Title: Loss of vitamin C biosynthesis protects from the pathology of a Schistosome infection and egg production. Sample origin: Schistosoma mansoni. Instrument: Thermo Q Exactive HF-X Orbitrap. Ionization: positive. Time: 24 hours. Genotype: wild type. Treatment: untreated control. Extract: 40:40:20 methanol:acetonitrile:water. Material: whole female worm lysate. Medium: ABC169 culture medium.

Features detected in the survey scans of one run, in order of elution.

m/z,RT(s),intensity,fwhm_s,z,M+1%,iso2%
124.039,272,6.0e5,21,-,-,-
81.045,272,2.6e5,9,-,-,-
80.049,272,2.3e5,25,-,-,-
189.123,273,5.5e5,11,-,-,-
117.734,273,2.5e5,17,-,-,-
446.118,273,2.3e5,23,-,-,-
77.811,273,1.9e5,10,-,-,-
114.091,274,6.4e5,15,-,-,-
95.060,274,5.6e5,35,-,-,-
118.440,274,3.0e5,25,-,-,-
125.070,274,2.4e5,16,-,-,-
637.303,274,2.4e5,11,-,-,-
214.090,274,2.2e5,23,-,-,-
689.903,274,2.1e5,11,-,-,-
113.107,274,2.0e5,8,-,-,-
247.166,275,4.7e5,21,-,-,-
215.138,275,4.6e5,10,-,-,-
72.081,275,2.0e5,26,-,-,-
119.083,277,1.9e6,11,-,-,-
148.961,277,3.2e5,14,-,-,-
300.472,277,2.2e5,9,-,-,-
100.075,277,2.1e5,9,-,-,-
70.065,277,2.0e5,31,-,-,-
132.987,279,5.3e5,21,-,-,-
120.065,279,3.7e5,36,-,-,-
122.081,279,2.9e5,24,-,-,-
111.091,279,2.9e5,24,-,-,-
137.045,280,2.4e6,19,-,-,-
445.118,280,7.1e5,5,-,-,-
162.076,280,2.4e5,14,-,-,-
118.078,281,2.4e6,13,-,-,-
118.094,281,2.3e6,11,-,-,-
159.027,281,2.4e5,16,-,-,-
105.042,282,3.3e5,36,-,-,-
219.133,283,9.7e5,13,-,-,-
104.992,285,5.0e5,24,-,-,-
218.138,285,2.7e5,17,-,-,-
187.126,285,2.4e5,10,-,-,-
177.142,289,4.3e5,11,-,-,-
119.152,290,4.9e5,19,-,-,-
287.207,290,4.8e5,24,-,-,-
223.063,290,3.5e5,13,-,-,-
206.077,290,3.5e5,15,-,-,-
241.154,291,9.0e5,9,-,-,-
140.071,291,5.9e5,6,-,-,-
260.159,291,5.5e5,10,-,-,-
122.081,291,3.0e5,8,-,-,-
234.076,293,6.3e5,47,-,-,-
210.049,293,4.6e5,18,-,-,-
89.079,293,3.0e5,9,-,-,-
189.123,294,1.1e6,10,-,-,-
156.006,294,2.4e5,10,-,-,-
275.118,295,3.2e5,16,-,-,-
149.059,297,5.7e5,14,-,-,-
371.100,298,6.1e5,44,-,-,-
134.027,298,6.0e5,10,-,-,-
118.066,299,1.8e6,8,-,-,-
91.054,299,1.1e6,14,-,-,-
107.049,299,1.1e6,12,-,-,-
206.991,299,4.6e5,24,-,-,-
166.126,300,9.1e5,14,-,-,-
79.990,300,3.5e5,19,-,-,-
132.104,302,1.7e6,5,-,-,-
77.811,302,4.6e5,22,-,-,-
225.390,303,1.5e6,16,-,-,-
131.049,303,9.0e5,15,-,-,-
237.169,303,8.9e5,7,-,-,-
300.472,303,5.3e5,16,-,-,-
177.142,303,4.5e5,9,-,-,-
117.035,304,9.6e5,5,-,-,-
144.080,304,9.0e5,16,-,-,-
100.346,304,4.4e5,10,-,-,-
118.038,305,1.0e6,24,-,-,-
208.990,305,3.9e5,27,-,-,-
200.076,305,3.9e5,10,-,-,-
235.098,306,8.5e5,16,-,-,-
237.086,306,6.6e5,12,-,-,-
181.095,307,7.1e5,15,-,-,-
220.117,308,1.6e6,10,-,-,-
119.152,308,1.3e6,10,-,-,-
235.232,308,8.7e5,19,-,-,-
235.170,310,2.2e6,15,-,-,-
305.123,310,1.1e6,14,-,-,-
181.028,311,2.3e6,53,-,-,-
131.117,311,9.6e5,16,-,-,-
181.030,311,4.2e5,9,-,-,-
157.045,313,2.0e6,26,-,-,-
90.055,313,1.1e6,14,-,-,-
140.099,313,5.8e5,28,-,-,-
257.080,314,9.8e5,12,-,-,-
136.061,314,9.4e5,9,-,-,-
86.082,314,6.3e5,15,-,-,-
195.599,316,7.7e5,8,-,-,-
77.879,316,6.8e5,12,-,-,-
507.277,317,9.4e5,5,-,-,-
102.055,321,1.4e6,6,-,-,-
118.440,321,8.2e5,17,-,-,-
77.868,321,6.8e5,20,-,-,-
117.734,322,9.5e5,27,-,-,-
80.049,322,6.6e5,25,-,-,-
119.152,323,1.6e6,14,-,-,-
117.034,323,1.5e6,22,-,-,-
236.162,323,1.1e6,27,-,-,-
225.390,324,2.2e6,16,-,-,-
132.105,324,2.0e6,11,-,-,-
77.810,324,4.6e5,14,-,-,-
235.232,325,1.7e6,14,-,-,-
77.822,327,6.8e5,36,-,-,-
235.187,327,6.2e5,10,-,-,-
235.142,327,5.5e5,10,-,-,-
235.233,328,1.2e6,11,-,-,-
300.469,328,8.3e5,42,-,-,-
274.902,328,7.7e5,8,-,-,-
132.099,329,2.1e6,11,-,-,-
299.042,331,1.1e6,9,-,-,-
104.052,332,2.4e6,8,-,-,-
204.994,333,1.2e6,7,-,-,-
283.069,333,9.5e5,10,-,-,-
160.042,333,8.1e5,11,-,-,-
388.155,334,2.4e6,9,1,19,-
370.200,334,2.2e6,9,-,-,-
539.115,334,1.4e6,6,-,-,-
118.108,334,9.0e5,9,-,-,-
541.113,334,9.0e5,6,-,-,-
84.044,334,7.1e5,7,-,-,-
239.127,336,2.3e6,5,-,-,-
239.131,336,2.2e6,6,-,-,-
309.125,336,2.2e6,10,-,-,-
239.093,336,1.5e6,8,-,-,-
138.054,336,1.1e6,6,-,-,-
371.100,336,5.5e5,11,-,-,-
144.080,336,4.5e5,9,-,-,-
318.078,337,7.7e5,10,-,-,-
515.149,337,7.3e5,7,-,-,-
302.101,337,5.4e5,11,-,-,-
263.083,338,1.0e6,8,-,-,-
279.058,338,1.0e6,26,-,-,-
499.172,338,8.7e5,12,-,-,-
113.107,338,5.4e5,8,-,-,-
99.091,338,4.8e5,16,-,-,-
302.113,339,1.4e6,12,-,-,-
152.037,339,1.3e6,8,-,-,-
239.088,341,1.6e6,15,-,-,-
262.090,342,2.0e6,16,-,-,-
975.381,342,1.6e6,16,1,39,-
717.298,342,1.6e6,5,-,-,-
954.401,342,1.1e6,9,-,-,-
503.199,342,9.5e5,11,-,-,-
119.299,342,8.9e5,8,-,-,-
477.009,342,8.4e5,11,-,-,-
445.118,342,8.3e5,24,-,-,-
238.093,342,6.0e5,6,-,-,-
241.112,343,1.6e6,11,-,-,-
238.135,343,1.3e6,16,-,-,-
239.137,343,1.3e6,9,-,-,-
240.082,343,1.2e6,17,-,-,-
77.843,343,3.2e5,25,-,-,-
953.399,346,2.2e6,8,-,-,-
221.095,346,1.6e6,8,-,-,-
237.090,346,1.5e6,9,-,-,-
753.256,346,1.1e6,12,-,-,-
739.279,346,5.8e5,17,-,-,-
130.049,347,2.0e6,11,-,-,-
443.195,347,1.9e6,9,-,-,-
450.191,347,1.9e6,10,-,-,-
225.389,347,1.6e6,8,-,-,-
236.084,347,1.2e6,10,-,-,-
242.186,347,1.1e6,16,-,-,-
468.211,347,1.0e6,7,-,-,-
119.301,347,6.9e5,8,-,-,-
517.156,347,4.9e5,6,-,-,-
120.065,347,3.9e5,8,-,-,-
451.221,347,3.7e5,10,-,-,-
139.050,348,2.3e6,3,-,-,-
244.128,348,1.5e6,7,-,-,-
482.190,348,1.5e6,8,-,-,-
244.093,348,1.4e6,10,-,-,-
146.059,348,7.2e5,11,-,-,-
138.054,348,6.9e5,9,-,-,-
378.131,348,6.0e5,7,-,-,-
516.162,348,5.5e5,19,-,-,-
177.086,348,5.0e5,3,-,-,-
81.045,348,3.8e5,7,-,-,-
229.117,348,3.5e5,14,-,-,-
272.125,349,7.1e5,15,-,-,-
152.056,350,1.7e6,5,-,-,-
213.122,350,1.6e6,14,-,-,-
235.164,350,6.7e5,9,-,-,-
133.105,350,4.3e5,7,-,-,-
198.088,350,3.8e5,15,-,-,-
186.123,350,3.0e5,8,-,-,-
146.117,351,1.1e6,8,-,-,-
212.098,351,7.4e5,10,-,-,-
144.080,351,4.5e5,8,-,-,-
212.151,351,3.8e5,12,-,-,-
159.112,351,3.8e5,10,-,-,-
104.070,353,1.9e6,15,-,-,-
810.596,353,5.3e5,15,1,44,-
204.086,353,4.2e5,10,-,-,-
214.098,353,3.7e5,18,-,-,-
144.065,353,2.8e5,6,-,-,-
76.039,353,2.0e5,5,-,-,-
239.176,354,5.9e5,14,-,-,-
362.083,354,5.6e5,19,-,-,-
124.087,354,4.8e5,15,-,-,-
472.174,354,4.5e5,11,-,-,-
149.023,354,3.8e5,6,-,-,-
806.566,354,2.5e5,15,-,-,-
116.061,355,2.1e6,11,-,-,-
122.081,355,1.1e6,12,-,-,-
204.134,355,7.6e5,18,-,-,-
782.567,355,5.6e5,8,-,-,-
118.088,356,2.4e6,25,-,-,-
118.062,356,1.8e6,15,-,-,-
118.084,356,1.6e6,10,-,-,-
95.060,356,1.5e6,25,-,-,-
118.110,356,1.2e6,12,-,-,-
84.081,356,7.9e5,8,-,-,-
118.090,356,7.0e5,8,-,-,-
713.063,356,6.2e5,16,-,-,-
261.143,356,5.5e5,19,-,-,-
118.091,356,5.3e5,8,-,-,-
715.061,356,4.6e5,14,-,-,-
230.139,356,2.4e5,8,-,-,-
82.065,356,2.1e5,15,-,-,-
171.112,357,1.2e6,18,-,-,-
73.084,357,5.5e5,10,-,-,-
114.055,357,5.4e5,7,-,-,-
126.055,357,3.8e5,9,-,-,-
760.582,357,3.2e5,23,-,-,-
148.096,357,3.1e5,11,-,-,-
194.084,357,3.0e5,11,-,-,-
328.160,358,3.5e5,11,-,-,-
102.091,358,2.9e5,12,-,-,-
252.047,358,2.9e5,7,-,-,-
86.060,358,2.5e5,11,-,-,-
80.330,358,1.7e5,9,-,-,-
112.087,359,8.1e5,33,-,-,-
166.053,359,6.2e5,35,-,-,-
391.070,359,5.7e5,11,-,-,-
281.064,359,4.7e5,10,-,-,-
129.102,360,2.0e6,16,-,-,-
115.742,360,1.1e6,8,-,-,-
234.076,360,9.6e5,25,-,-,-
259.112,360,9.1e5,20,-,-,-
271.142,360,3.1e5,10,-,-,-
783.570,362,3.4e5,9,-,-,-
752.366,362,2.5e5,9,-,-,-
250.050,364,2.3e6,22,-,-,-
309.125,364,1.7e6,18,-,-,-
315.016,364,3.4e5,22,-,-,-
130.086,365,8.1e5,24,-,-,-
239.111,366,1.8e6,6,-,-,-
70.055,366,8.4e5,11,-,-,-
375.097,366,4.5e5,14,-,-,-
82.065,366,3.4e5,7,-,-,-
354.118,367,1.1e6,15,-,-,-
115.045,367,1.0e6,18,-,-,-
104.107,367,6.6e5,11,-,-,-
268.103,367,6.3e5,24,-,-,-
483.216,367,3.6e5,8,-,-,-
160.042,367,3.3e5,18,-,-,-
231.133,368,1.5e6,18,-,-,-
160.034,368,1.1e6,10,-,-,-
194.047,368,5.4e5,20,-,-,-
117.109,370,8.9e5,16,-,-,-
445.118,370,7.6e5,14,-,-,-
271.142,370,3.1e5,8,-,-,-
116.057,371,1.4e6,17,-,-,-
299.042,371,1.3e6,34,-,-,-
116.056,371,1.3e6,15,-,-,-
116.084,371,1.0e6,8,-,-,-
280.091,371,7.6e5,19,-,-,-
99.055,371,3.5e5,32,-,-,-
118.077,372,1.4e6,17,-,-,-
80.049,372,1.0e6,22,-,-,-
118.089,372,9.6e5,22,-,-,-
371.100,372,5.8e5,26,-,-,-
296.065,372,4.8e5,16,-,-,-
299.157,372,4.4e5,17,-,-,-
118.088,373,1.8e6,22,-,-,-
114.091,373,8.7e5,22,-,-,-
136.061,374,8.5e5,19,-,-,-
157.097,375,2.1e6,20,-,-,-
288.201,375,1.1e6,10,-,-,-
115.727,375,7.3e5,18,-,-,-
159.112,375,5.1e5,16,-,-,-
239.039,375,4.8e5,10,-,-,-
354.180,375,3.7e5,12,-,-,-
115.742,376,2.2e6,5,-,-,-
283.069,376,1.6e6,44,-,-,-
225.392,376,1.1e6,19,-,-,-
368.165,376,1.0e6,14,-,-,-
114.055,376,9.6e5,23,-,-,-
115.046,376,8.5e5,15,-,-,-
77.811,376,3.3e5,27,-,-,-
70.076,377,1.1e6,15,-,-,-
165.054,377,7.2e5,20,-,-,-
117.110,377,6.7e5,11,-,-,-
70.068,377,4.1e5,19,-,-,-
98.060,379,1.0e6,9,-,-,-
300.471,379,5.5e5,23,-,-,-
158.092,379,4.3e5,14,-,-,-
298.161,379,3.7e5,19,-,-,-
77.822,379,3.4e5,18,-,-,-
194.117,380,5.0e5,39,-,-,-
84.064,380,3.2e5,10,-,-,-
128.070,381,1.2e6,20,-,-,-
239.036,382,1.9e6,10,-,-,-
241.153,382,1.0e6,12,-,-,-
184.169,382,9.8e5,8,-,-,-
239.127,382,8.5e5,11,-,-,-
199.180,382,4.8e5,9,-,-,-
559.123,382,3.2e5,6,-,-,-
279.058,383,1.3e6,17,-,-,-
282.118,383,9.9e5,10,-,-,-
239.119,383,9.5e5,15,-,-,-
537.140,383,5.8e5,16,-,-,-
260.196,383,5.4e5,11,-,-,-
501.180,384,7.9e5,12,-,-,-
975.380,384,7.4e5,9,1,30,-
240.104,385,1.0e6,9,-,-,-
123.117,385,5.5e5,8,-,-,-
539.116,385,3.0e5,9,-,-,-
178.122,387,2.1e6,7,-,-,-
113.129,387,1.4e6,8,-,-,-
454.300,387,1.3e6,11,-,-,-
715.300,387,5.5e5,8,-,-,-
238.135,387,4.3e5,12,-,-,-
240.082,387,4.1e5,10,-,-,-
450.192,387,4.0e5,10,-,-,-
309.126,387,1.8e5,14,-,-,-
753.250,388,9.1e5,9,-,-,-
225.392,388,8.9e5,11,-,-,-
194.128,388,4.0e5,7,-,-,-
302.101,388,3.3e5,8,-,-,-
239.038,389,1.7e6,7,-,-,-
521.166,389,1.2e6,15,-,-,-
759.265,389,1.1e6,10,1,31,-
271.214,389,1.0e6,5,-,-,-
114.104,389,9.4e5,9,-,-,-
302.113,389,8.9e5,17,-,-,-
266.198,389,7.1e5,5,-,-,-
775.237,389,6.6e5,12,-,-,-
162.129,389,6.1e5,5,-,-,-
356.220,389,5.1e5,3,-,-,-
420.178,389,4.9e5,9,-,-,-
997.365,389,3.6e5,7,-,-,-
360.178,389,3.5e5,6,-,-,-
797.218,389,3.4e5,11,-,-,-
90.091,390,1.4e6,8,-,-,-
268.103,390,5.7e5,15,-,-,-
240.102,390,5.4e5,18,-,-,-
84.068,390,3.3e5,8,-,-,-
112.791,390,2.3e5,7,-,-,-
116.093,391,1.0e6,8,-,-,-
84.081,391,7.0e5,14,-,-,-
239.083,391,6.0e5,12,-,-,-
241.112,391,5.5e5,8,-,-,-
115.123,391,5.5e5,6,-,-,-
318.078,391,3.6e5,10,-,-,-
781.246,391,3.5e5,6,-,-,-
100.076,391,3.2e5,9,-,-,-
521.153,391,2.7e5,6,-,-,-
130.086,391,2.2e5,11,-,-,-
262.085,391,1.9e5,8,-,-,-
294.180,391,1.6e5,7,-,-,-
116.068,392,1.2e6,15,-,-,-
116.068,392,1.1e6,9,-,-,-
263.180,392,8.4e5,6,-,-,-
229.154,392,5.4e5,10,-,-,-
230.185,392,4.8e5,7,-,-,-
298.162,392,4.3e5,9,-,-,-
543.148,392,3.5e5,10,-,-,-
306.158,392,3.3e5,7,-,-,-
115.086,392,2.1e5,19,-,-,-
186.123,392,1.9e5,8,-,-,-
170.128,393,1.5e6,6,-,-,-
113.105,393,1.3e6,10,-,-,-
207.137,393,5.1e5,6,-,-,-
111.091,393,4.0e5,8,-,-,-
309.136,393,3.7e5,6,-,-,-
113.102,393,3.5e5,9,-,-,-
315.017,393,3.2e5,7,-,-,-
247.166,394,3.3e5,19,-,-,-
102.091,394,3.1e5,20,-,-,-
111.055,394,2.9e5,10,-,-,-
97.076,396,5.6e5,11,-,-,-
208.990,396,3.1e5,15,-,-,-
124.024,396,2.2e5,7,-,-,-
150.058,397,9.3e5,22,-,-,-
140.001,397,6.9e5,15,-,-,-
222.054,397,6.3e5,11,-,-,-
206.077,397,5.5e5,15,-,-,-
167.048,397,5.5e5,14,-,-,-
222.004,397,1.9e5,7,-,-,-
139.017,397,1.3e5,7,-,-,-
195.122,397,1.1e5,14,-,-,-
262.980,397,9.0e4,7,-,-,-
182.065,397,8.5e4,9,-,-,-
